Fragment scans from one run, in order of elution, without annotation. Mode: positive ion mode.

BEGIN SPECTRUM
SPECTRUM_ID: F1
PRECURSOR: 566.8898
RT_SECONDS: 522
Mass,Relative intensity
90.9834,100
98.1031,6
158.9709,28
184.0489,6
226.9533,17
273.0511,8
282.2802,12
289.1287,6
299.3196,6
310.3147,39
311.3123,6
313.1337,5
320.2312,5
322.8601,5
323.8764,7
341.8865,7
362.9253,4
430.9246,9
437.2063,6
476.2807,5
478.5173,7
564.3847,5
END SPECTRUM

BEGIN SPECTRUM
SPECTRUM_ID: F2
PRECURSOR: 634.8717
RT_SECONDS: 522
Mass,Relative intensity
75.0558,11
90.9818,100
95.0946,11
109.1047,14
138.9838,8
158.9739,20
216.9944,9
226.9567,66
247.2049,10
254.2874,11
264.2849,11
280.9205,15
310.1988,10
310.3141,20
327.3482,11
362.8633,9
498.2752,19
498.9072,18
589.7715,9
591.2853,10
612.7914,9
620.1733,9
END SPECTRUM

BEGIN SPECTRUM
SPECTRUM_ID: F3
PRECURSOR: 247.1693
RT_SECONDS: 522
Mass,Relative intensity
83.0702,15
105.0668,6
106.0705,4
107.0688,14
121.0555,4
124.0927,100
125.0933,16
148.0918,13
149.0949,10
150.0706,5
162.1133,5
162.1310,4
165.1125,5
189.1201,8
206.1390,4
247.1667,3
END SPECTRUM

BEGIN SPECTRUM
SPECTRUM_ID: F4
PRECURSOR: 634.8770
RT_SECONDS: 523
Mass,Relative intensity
81.0771,11
83.0930,9
87.0511,11
90.9845,100
111.0865,9
125.0037,16
146.9932,12
158.9689,16
176.9786,10
182.1942,9
226.9530,50
280.9090,9
281.2108,8
300.8490,9
310.3047,8
311.3222,13
318.1111,12
424.7988,8
430.9154,8
437.3217,8
498.2802,8
632.3956,10
END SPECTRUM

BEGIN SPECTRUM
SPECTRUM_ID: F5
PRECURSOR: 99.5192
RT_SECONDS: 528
Mass,Relative intensity
74.9452,16
79.0082,6
88.0120,31
89.0099,3
92.9520,9
94.9451,4
97.0163,100
97.0400,4
97.9959,5
98.0142,31
END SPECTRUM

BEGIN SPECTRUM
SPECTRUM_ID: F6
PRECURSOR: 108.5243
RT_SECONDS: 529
Mass,Relative intensity
75.0054,17
84.0076,14
84.9537,6
88.0108,18
89.0099,12
93.0163,9
93.0305,16
97.0182,100
98.0122,17
98.9575,6
102.9652,6
104.0427,10
105.0028,10
106.0212,55
END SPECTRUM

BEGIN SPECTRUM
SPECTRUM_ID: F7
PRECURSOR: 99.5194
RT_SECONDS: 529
Mass,Relative intensity
74.9445,5
76.9992,3
79.0067,6
79.0258,13
86.9477,4
88.0117,62
88.0353,11
89.0106,5
89.1068,7
92.9537,11
94.9531,4
97.0172,100
98.0136,16
END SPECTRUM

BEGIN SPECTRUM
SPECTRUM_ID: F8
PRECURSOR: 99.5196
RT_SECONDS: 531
Mass,Relative intensity
74.9453,13
79.0051,12
81.0026,5
88.0111,54
88.0313,16
89.0083,10
92.9565,7
93.9619,3
94.9508,3
95.0140,4
97.0165,100
98.0153,35
END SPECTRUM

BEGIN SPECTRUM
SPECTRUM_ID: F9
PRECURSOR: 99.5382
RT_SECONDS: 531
Mass,Relative intensity
84.9524,10
86.9490,6
87.0088,5
88.0140,25
89.0113,13
90.9534,3
92.9554,19
95.9586,3
97.0164,100
97.9945,6
98.0143,8
END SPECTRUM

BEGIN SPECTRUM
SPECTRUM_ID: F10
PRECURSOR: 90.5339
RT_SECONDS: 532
Mass,Relative intensity
77.0038,40
77.0246,33
79.0056,25
79.0258,59
86.0241,31
87.0100,58
88.0315,100
END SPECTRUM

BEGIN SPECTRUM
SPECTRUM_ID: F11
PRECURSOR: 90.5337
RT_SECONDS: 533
Mass,Relative intensity
77.0338,23
86.0202,42
86.9573,23
87.0120,68
88.0119,34
88.0300,100
END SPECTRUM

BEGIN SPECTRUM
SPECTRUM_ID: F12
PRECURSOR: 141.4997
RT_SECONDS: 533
Mass,Relative intensity
84.9665,41
90.9540,12
92.9545,12
96.9720,10
98.1043,10
99.9443,10
99.9947,10
101.9434,10
102.9742,14
112.9639,11
114.9722,7
116.9793,100
117.9659,14
117.9828,14
118.9745,15
123.9890,19
125.9782,18
131.9751,12
135.9698,17
136.9547,8
136.9882,17
END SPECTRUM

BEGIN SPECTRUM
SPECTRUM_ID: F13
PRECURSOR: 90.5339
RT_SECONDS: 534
Mass,Relative intensity
79.0275,34
86.0272,20
87.0124,97
88.0104,34
88.0313,100
END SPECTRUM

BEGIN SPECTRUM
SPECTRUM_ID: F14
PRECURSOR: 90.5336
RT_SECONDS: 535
Mass,Relative intensity
76.9411,18
77.0253,18
78.0781,8
79.0249,42
86.0254,18
87.0115,41
87.0604,7
88.0158,18
88.0316,100
89.0131,26
END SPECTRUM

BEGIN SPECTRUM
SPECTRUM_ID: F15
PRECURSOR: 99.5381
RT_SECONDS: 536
Mass,Relative intensity
74.9511,9
76.0077,6
79.0254,11
86.0305,6
87.0106,46
87.0277,10
88.0116,58
88.0289,32
90.9531,11
92.9622,11
96.0156,40
97.0173,100
98.0150,25
END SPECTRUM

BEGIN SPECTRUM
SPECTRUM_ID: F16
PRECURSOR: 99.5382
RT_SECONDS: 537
Mass,Relative intensity
74.9460,16
77.0217,12
86.0249,8
86.9503,8
87.0120,63
88.0129,100
88.0317,37
90.9533,29
93.9537,14
94.9511,6
95.0304,9
96.0154,90
97.0167,93
98.0129,19
END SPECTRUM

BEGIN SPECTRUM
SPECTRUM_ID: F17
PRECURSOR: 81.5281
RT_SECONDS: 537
Mass,Relative intensity
74.9829,11
77.0226,17
77.8932,11
78.0242,19
79.0261,100
END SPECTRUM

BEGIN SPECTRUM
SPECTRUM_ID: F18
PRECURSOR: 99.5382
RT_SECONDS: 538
Mass,Relative intensity
74.9461,5
76.0082,6
77.0208,7
78.9380,4
84.9554,3
85.0122,4
86.0247,8
87.0112,46
88.0129,26
88.0322,17
89.0104,5
90.9547,11
92.9526,12
94.0120,3
94.9491,5
95.9994,6
96.0167,13
97.0170,100
98.0138,16
END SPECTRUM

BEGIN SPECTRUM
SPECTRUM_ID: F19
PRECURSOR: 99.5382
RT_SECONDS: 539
Mass,Relative intensity
74.9431,25
76.9638,8
79.0069,9
79.0286,12
87.0120,69
88.0112,26
88.0304,8
90.9540,49
92.9566,18
93.0197,12
93.9541,12
94.0114,9
96.0181,80
97.0158,100
97.0370,18
98.0161,18
END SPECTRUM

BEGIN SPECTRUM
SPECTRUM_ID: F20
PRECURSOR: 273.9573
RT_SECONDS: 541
Mass,Relative intensity
84.9678,100
94.0794,8
102.9772,30
145.0370,10
151.9837,9
152.9494,10
158.9134,8
158.9285,11
170.9357,10
178.9572,9
192.9213,14
194.9316,9
203.9063,9
208.9554,28
230.9621,12
231.9118,9
234.9517,22
239.9110,10
239.9376,9
242.9854,10
267.9161,9
269.9207,11
END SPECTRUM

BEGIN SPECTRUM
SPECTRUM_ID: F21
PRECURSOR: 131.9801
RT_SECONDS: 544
Mass,Relative intensity
81.0003,15
84.9681,14
86.1028,30
88.9996,10
90.9104,10
90.9555,30
92.9565,9
97.0156,100
99.0091,50
102.9507,9
102.9779,9
104.9093,8
107.0198,25
108.9637,14
114.9658,8
116.0109,10
116.9761,21
119.9870,8
120.9700,8
122.0244,21
127.0078,13
127.9826,11
END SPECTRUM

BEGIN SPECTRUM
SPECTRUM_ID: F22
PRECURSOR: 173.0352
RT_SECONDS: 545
Mass,Relative intensity
80.9997,26
84.9669,57
88.0223,16
88.9404,11
90.9090,14
97.0159,31
97.9784,16
99.0099,85
102.9771,30
104.0172,74
108.9930,21
112.9608,16
115.9723,12
117.0212,11
118.0740,10
122.0258,100
123.0273,26
127.0046,36
130.9718,17
131.9797,23
132.0091,54
150.0186,58
END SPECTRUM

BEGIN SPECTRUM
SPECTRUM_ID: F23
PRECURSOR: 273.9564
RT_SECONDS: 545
Mass,Relative intensity
84.9670,100
102.9747,18
153.1462,14
158.9307,24
174.9054,14
176.9448,16
179.9445,12
198.9505,11
201.0330,17
204.9438,12
212.9372,22
216.9440,14
220.9129,10
221.9393,12
228.9580,15
230.9264,11
234.9556,54
239.9388,16
240.9259,15
245.9236,15
252.9650,21
261.8967,12
END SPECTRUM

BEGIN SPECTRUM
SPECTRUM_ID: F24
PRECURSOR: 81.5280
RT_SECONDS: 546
Mass,Relative intensity
77.0158,21
79.0256,100
80.0194,41
END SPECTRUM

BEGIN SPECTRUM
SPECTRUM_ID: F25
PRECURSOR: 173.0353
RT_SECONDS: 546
Mass,Relative intensity
81.0011,11
84.9681,24
88.0211,16
90.9083,22
90.9537,8
97.0159,37
99.0102,78
104.0159,38
111.9741,8
113.9695,8
118.9526,9
118.9800,9
122.0258,100
126.9277,10
127.0068,26
130.0131,12
132.0094,26
133.9807,15
134.9827,9
135.9615,8
148.9486,10
150.0208,70
END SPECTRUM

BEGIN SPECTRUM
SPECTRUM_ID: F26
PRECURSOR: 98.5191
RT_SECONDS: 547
Mass,Relative intensity
75.0005,3
78.0057,6
79.0256,3
83.9953,3
85.0113,3
87.0119,69
88.0124,4
88.0310,6
88.9559,2
90.9545,17
93.0128,4
95.9933,3
96.0164,100
97.0157,23
END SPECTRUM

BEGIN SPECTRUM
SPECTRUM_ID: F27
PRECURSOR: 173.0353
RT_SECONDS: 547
Mass,Relative intensity
79.0035,16
80.9977,18
84.9663,27
88.0210,23
90.9100,11
97.0147,27
97.9754,11
99.0102,35
102.9794,10
103.0101,8
104.0175,12
108.9935,11
117.0208,11
118.9872,10
120.9903,8
122.0249,100
125.9654,8
127.0082,17
132.0091,32
133.9773,14
134.9512,12
150.0188,73
END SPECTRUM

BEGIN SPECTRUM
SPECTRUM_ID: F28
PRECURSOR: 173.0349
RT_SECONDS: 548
Mass,Relative intensity
79.0048,35
81.0007,45
84.9665,71
89.9461,12
89.9945,18
90.9115,15
97.0159,58
98.9952,12
99.0113,83
102.0168,15
104.0149,100
104.9188,13
108.9921,16
116.9939,28
121.9997,13
122.0248,87
127.0079,48
131.9354,17
131.9743,15
132.0104,32
150.0188,43
158.9905,13
END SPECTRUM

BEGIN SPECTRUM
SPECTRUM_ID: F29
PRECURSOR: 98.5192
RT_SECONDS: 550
Mass,Relative intensity
74.9467,4
75.0056,4
76.0039,5
78.0090,10
81.9431,3
84.1152,6
86.0129,7
87.0127,100
87.0594,3
89.0108,9
89.9578,4
90.9544,51
92.9571,4
94.0115,6
95.0194,5
96.0161,67
97.0163,33
END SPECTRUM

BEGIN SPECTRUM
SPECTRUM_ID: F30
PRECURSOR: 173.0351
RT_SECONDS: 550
Mass,Relative intensity
74.9389,8
79.0047,9
80.9997,25
84.9673,14
88.0206,26
90.9132,11
97.0146,16
99.0115,88
102.9760,17
104.0152,19
106.0335,12
107.9568,13
108.9950,17
117.0198,9
118.9931,9
122.0263,100
127.0041,23
130.0178,9
130.9274,10
132.0113,22
150.0207,52
169.9498,9
END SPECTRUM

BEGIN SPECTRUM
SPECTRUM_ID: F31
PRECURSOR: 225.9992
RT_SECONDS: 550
Mass,Relative intensity
84.9659,28
113.9723,31
116.9764,72
117.9881,34
118.9498,28
118.9722,24
120.9584,21
141.9603,19
148.9681,25
149.9946,19
153.9677,19
156.9751,27
158.9915,37
159.9769,28
163.9447,61
174.9897,100
179.9929,44
184.9754,78
187.9583,20
192.9194,24
204.9308,22
210.9319,25
END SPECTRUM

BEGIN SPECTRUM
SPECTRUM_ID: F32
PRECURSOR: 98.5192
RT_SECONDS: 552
Mass,Relative intensity
75.0075,7
79.9915,4
83.0811,3
86.0143,9
86.9694,4
86.9826,5
87.0122,49
88.0079,4
88.0307,4
89.9572,3
90.9560,36
95.0188,4
96.0168,100
97.0163,32
END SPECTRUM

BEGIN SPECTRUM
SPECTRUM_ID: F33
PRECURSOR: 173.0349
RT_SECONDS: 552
Mass,Relative intensity
81.0001,17
84.9683,13
88.0206,14
89.0001,8
89.9462,10
90.9573,8
97.0134,14
97.9689,7
99.0104,34
104.0147,16
106.0331,15
107.9586,23
108.9946,8
118.9879,15
122.0249,100
127.0036,19
130.9724,7
132.0105,13
143.1013,11
145.0161,11
150.0186,69
151.0227,16
END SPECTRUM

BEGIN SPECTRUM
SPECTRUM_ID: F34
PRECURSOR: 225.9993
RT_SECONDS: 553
Mass,Relative intensity
74.9606,19
84.9691,19
90.9542,25
97.9732,19
101.9579,17
108.9653,14
113.9700,32
114.9748,21
116.9778,74
118.9472,29
122.9704,22
131.9785,40
136.9587,83
138.9699,29
156.9793,62
158.9968,22
174.9895,100
176.9870,16
178.9844,15
184.9771,42
200.9519,24
203.9428,23
END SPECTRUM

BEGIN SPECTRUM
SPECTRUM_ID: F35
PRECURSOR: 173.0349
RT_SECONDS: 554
Mass,Relative intensity
79.0026,22
80.9995,7
84.9653,19
88.0204,12
89.0010,11
90.9088,10
90.9558,7
90.9884,6
97.0141,22
99.0118,23
102.9758,10
104.0185,18
113.9685,6
117.0187,11
122.0264,100
123.0270,9
127.0033,15
132.0093,17
133.9837,11
148.0250,6
148.9843,16
150.0203,31
END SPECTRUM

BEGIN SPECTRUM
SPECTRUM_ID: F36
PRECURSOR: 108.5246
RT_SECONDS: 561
Mass,Relative intensity
78.0061,8
79.0072,3
84.0056,6
86.0160,25
87.0113,100
95.0179,6
96.0170,57
97.0192,7
97.0441,4
99.9463,7
105.0203,5
106.0220,11
106.9734,5
END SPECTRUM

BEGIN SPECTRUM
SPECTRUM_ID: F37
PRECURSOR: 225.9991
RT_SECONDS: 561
Mass,Relative intensity
74.9608,21
84.9677,8
91.9564,6
97.9761,15
114.9776,14
117.9859,15
118.9502,11
131.9806,16
135.9501,12
136.9575,13
138.9710,15
145.9346,7
153.9586,7
156.9801,15
159.0012,17
166.9633,12
174.9886,100
175.9889,11
181.9567,12
184.9744,28
193.0082,7
203.9369,10
END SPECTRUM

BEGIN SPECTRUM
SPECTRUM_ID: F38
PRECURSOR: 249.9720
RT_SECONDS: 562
Mass,Relative intensity
84.9684,22
85.9738,10
143.8862,9
155.0147,10
167.9032,12
167.9280,12
168.9321,13
169.9156,20
174.9906,63
177.9180,20
183.9126,10
184.9736,21
186.9369,15
187.9337,14
191.9408,11
200.9503,10
203.9406,100
205.9379,21
208.9485,26
226.9469,13
226.9690,12
238.9162,10
END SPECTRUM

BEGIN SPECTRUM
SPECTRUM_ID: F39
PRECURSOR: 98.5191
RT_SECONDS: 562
Mass,Relative intensity
78.0054,13
85.0121,19
86.9867,9
87.0127,100
89.9677,7
90.9414,7
94.9536,6
96.0149,90
96.0860,5
96.9923,7
END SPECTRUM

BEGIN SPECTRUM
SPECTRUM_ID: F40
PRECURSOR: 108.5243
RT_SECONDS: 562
Mass,Relative intensity
75.0058,10
78.0077,8
84.0100,9
86.0148,22
87.0112,88
88.9553,6
90.9534,15
95.0169,6
96.0164,100
97.0016,6
97.0177,6
99.9513,5
105.0186,20
END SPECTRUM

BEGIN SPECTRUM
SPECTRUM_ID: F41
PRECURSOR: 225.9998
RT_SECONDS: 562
Mass,Relative intensity
84.9607,12
85.9675,11
90.9525,31
108.9655,18
116.9780,11
120.9588,13
125.9660,16
128.9572,12
131.9818,11
135.9532,15
136.9585,34
138.9708,12
141.9634,11
142.9673,12
156.9778,34
158.9928,26
174.9890,100
176.9787,11
181.9558,12
184.9757,86
201.9456,15
203.9433,16
END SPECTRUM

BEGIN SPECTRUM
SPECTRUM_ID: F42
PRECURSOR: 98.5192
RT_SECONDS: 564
Mass,Relative intensity
79.0258,5
81.9467,4
84.0113,11
86.0212,7
87.0111,87
88.0111,23
90.9556,13
93.0157,9
95.0161,9
96.0164,100
97.0169,17
END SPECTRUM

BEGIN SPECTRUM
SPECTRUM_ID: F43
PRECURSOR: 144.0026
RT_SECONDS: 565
Mass,Relative intensity
75.9550,5
79.0050,6
84.9674,100
89.0019,5
90.9556,9
97.0157,46
99.0070,15
100.1194,5
104.0190,8
116.0410,10
116.9680,7
118.9490,7
118.9789,6
119.0225,8
120.0302,9
121.9732,35
122.0251,72
130.0378,10
131.9423,6
131.9684,7
132.9900,6
140.0377,6
END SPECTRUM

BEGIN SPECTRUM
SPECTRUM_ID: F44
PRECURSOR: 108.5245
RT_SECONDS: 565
Mass,Relative intensity
75.0049,5
77.0084,5
78.0069,11
84.0106,6
85.9896,4
87.0119,100
92.0673,6
93.0159,8
95.0184,3
95.9690,4
96.0157,53
98.0002,4
98.9531,3
99.9517,3
104.0019,6
105.0242,3
106.0222,4
END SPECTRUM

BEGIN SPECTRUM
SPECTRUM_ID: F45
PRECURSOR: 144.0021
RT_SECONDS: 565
Mass,Relative intensity
79.0039,22
81.0013,12
84.9670,74
88.9993,19
90.9560,16
90.9968,11
91.0614,7
91.9482,10
96.9940,11
97.0165,29
99.0107,100
104.0161,14
105.9938,14
111.9727,9
117.9809,8
118.9748,8
119.9588,11
121.9716,60
122.0248,73
124.0918,12
130.0424,8
141.9539,8
END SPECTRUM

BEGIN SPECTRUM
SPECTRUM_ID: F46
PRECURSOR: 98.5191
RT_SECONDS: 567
Mass,Relative intensity
74.9986,8
86.0232,9
87.0124,92
88.9669,6
89.9732,7
90.9537,32
92.9594,4
93.0164,6
96.0170,100
97.0164,12
END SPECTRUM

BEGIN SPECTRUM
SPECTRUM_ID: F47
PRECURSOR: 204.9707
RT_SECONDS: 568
Mass,Relative intensity
83.0569,16
84.9663,100
97.0126,12
102.9474,11
104.0007,14
104.9657,17
106.9939,12
120.9452,12
123.0085,18
133.0109,10
138.9918,11
141.9767,10
144.9579,11
174.9864,34
176.0286,13
178.1244,12
178.9571,10
180.9498,12
184.9464,10
184.9747,16
186.9395,11
193.0059,11
END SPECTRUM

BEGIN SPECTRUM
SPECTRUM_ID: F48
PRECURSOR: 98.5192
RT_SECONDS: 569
Mass,Relative intensity
75.0058,11
78.0085,22
84.0117,18
86.0113,9
86.0241,12
87.0125,100
88.0122,6
88.0312,17
88.9593,5
90.9554,29
93.0085,20
94.0017,7
94.0191,6
95.9904,7
96.0172,68
97.0001,5
97.0160,6
END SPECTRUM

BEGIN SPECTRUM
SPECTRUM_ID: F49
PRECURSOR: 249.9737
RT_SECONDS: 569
Mass,Relative intensity
84.9709,12
138.9761,19
162.9301,10
166.9326,10
167.9218,29
173.8728,9
174.9902,15
184.9735,23
185.9269,24
186.9392,12
189.9607,11
200.9509,9
203.9417,100
204.9491,36
205.9382,36
206.9367,9
208.9507,24
226.9602,18
230.9421,11
231.0117,9
234.9566,16
236.9358,14
END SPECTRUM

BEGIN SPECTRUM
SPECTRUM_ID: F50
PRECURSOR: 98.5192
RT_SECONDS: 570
Mass,Relative intensity
75.0067,5
78.0054,4
79.0024,5
83.0071,5
84.0099,8
87.0120,100
88.0311,4
90.9529,21
92.9586,4
93.0149,6
95.0286,5
96.0162,87
97.0144,8
END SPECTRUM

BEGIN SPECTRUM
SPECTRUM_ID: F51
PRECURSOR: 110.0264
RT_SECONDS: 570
Mass,Relative intensity
78.0072,4
84.0113,2
86.0286,2
87.0119,100
88.0120,4
90.9551,5
95.0182,7
96.0160,82
97.0166,8
99.9548,6
105.0207,6
106.0230,4
END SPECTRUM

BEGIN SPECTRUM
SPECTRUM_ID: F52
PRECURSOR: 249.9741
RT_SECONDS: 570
Mass,Relative intensity
84.9672,15
105.0362,7
149.9172,7
158.9367,5
167.9205,10
168.9222,9
173.9307,7
174.9887,27
175.9308,6
177.9154,5
180.9556,10
185.9302,16
186.9408,9
198.9665,7
201.9315,6
203.9425,100
204.9514,15
205.9381,16
208.9376,6
210.8950,6
226.9580,30
234.9573,16
END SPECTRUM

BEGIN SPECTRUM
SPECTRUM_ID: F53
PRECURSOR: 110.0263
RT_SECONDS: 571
Mass,Relative intensity
76.0061,2
78.0072,4
84.0083,3
86.0147,4
87.0117,100
88.0122,4
90.9562,6
95.0175,3
96.0163,73
97.0169,6
99.9545,7
105.0213,8
106.0232,3
END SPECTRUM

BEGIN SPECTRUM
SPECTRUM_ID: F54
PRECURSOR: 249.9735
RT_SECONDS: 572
Mass,Relative intensity
128.8914,13
146.9062,14
167.9230,35
168.9332,30
169.9327,14
174.9886,20
178.9238,12
181.9230,14
185.9316,52
198.9455,14
200.9524,43
202.9887,15
203.9437,100
204.0006,11
204.9568,13
205.9350,22
209.9590,18
210.9731,13
219.9409,13
226.9535,14
231.9261,13
234.9513,16
END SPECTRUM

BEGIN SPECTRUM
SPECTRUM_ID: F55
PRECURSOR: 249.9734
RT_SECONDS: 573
Mass,Relative intensity
84.0547,9
84.9681,14
134.9565,9
150.9790,10
157.9778,9
167.9220,30
174.9878,24
179.0146,12
180.9492,8
184.9695,32
185.9295,30
186.9421,27
192.9389,18
203.9451,100
204.9440,14
205.9345,8
206.9529,13
208.9532,25
209.9319,9
217.9424,10
226.9209,11
226.9554,15
END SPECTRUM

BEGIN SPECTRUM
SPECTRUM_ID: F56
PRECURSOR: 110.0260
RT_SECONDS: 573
Mass,Relative intensity
78.0068,5
86.0137,4
87.0115,100
88.0111,3
90.9566,5
95.0214,2
96.0166,81
97.0173,5
99.9536,5
105.0209,8
END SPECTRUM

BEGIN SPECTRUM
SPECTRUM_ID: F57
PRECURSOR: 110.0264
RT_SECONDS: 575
Mass,Relative intensity
78.0064,5
87.0117,100
88.0112,3
90.9550,10
95.0189,2
96.0163,93
97.0175,5
98.0159,2
99.9556,8
105.0209,13
106.0220,6
END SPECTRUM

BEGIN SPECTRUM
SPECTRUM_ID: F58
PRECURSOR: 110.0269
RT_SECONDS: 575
Mass,Relative intensity
78.0070,4
87.0116,100
88.0098,3
90.9546,9
95.0208,5
96.0161,86
97.0161,3
99.9531,5
105.0202,13
106.0226,3
107.0228,2
END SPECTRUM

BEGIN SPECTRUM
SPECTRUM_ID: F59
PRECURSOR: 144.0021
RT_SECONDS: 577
Mass,Relative intensity
74.9860,7
79.0047,10
81.0000,16
84.9666,100
86.0328,6
90.9531,9
92.9534,4
97.0136,13
98.9814,14
99.0146,17
100.9387,8
101.0136,9
102.9776,41
103.0249,11
112.0166,13
117.9642,10
118.0720,14
120.9846,9
121.9702,25
122.0242,13
123.9922,13
131.9695,6
END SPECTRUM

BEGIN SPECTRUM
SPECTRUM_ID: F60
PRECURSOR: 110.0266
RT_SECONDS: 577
Mass,Relative intensity
78.0068,8
86.0125,3
87.0116,100
88.0118,2
90.9549,6
96.0164,98
97.0169,4
99.9541,6
105.0213,11
106.0221,4
END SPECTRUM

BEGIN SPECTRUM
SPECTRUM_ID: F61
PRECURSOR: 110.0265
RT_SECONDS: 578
Mass,Relative intensity
78.0069,7
86.0156,4
87.0118,100
88.0127,5
88.0309,2
90.9537,5
95.0183,2
96.0165,87
97.0158,3
99.9549,10
100.9511,2
105.0208,8
106.0212,4
END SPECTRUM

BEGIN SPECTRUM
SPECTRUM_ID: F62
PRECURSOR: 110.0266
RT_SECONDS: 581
Mass,Relative intensity
78.0067,6
86.0173,3
87.0118,99
88.0118,3
90.9554,9
96.0165,100
97.0180,7
99.9544,6
105.0215,14
106.0217,5
END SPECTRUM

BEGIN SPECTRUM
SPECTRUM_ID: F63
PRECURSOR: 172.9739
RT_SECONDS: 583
Mass,Relative intensity
81.0029,16
84.9654,100
91.0307,17
99.0117,33
104.0153,21
107.9584,31
108.9952,16
112.9619,17
115.9861,14
118.9247,16
118.9876,16
122.0256,41
130.9767,24
131.9821,35
132.0077,49
137.9643,18
140.9877,15
142.9864,15
150.0197,53
154.1242,16
154.9463,14
168.9240,14
END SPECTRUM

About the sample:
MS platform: impact
Method: organic extract, LC-MS positive
Run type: pooled QC
Title: Leishmania major ear infection Apr 2017
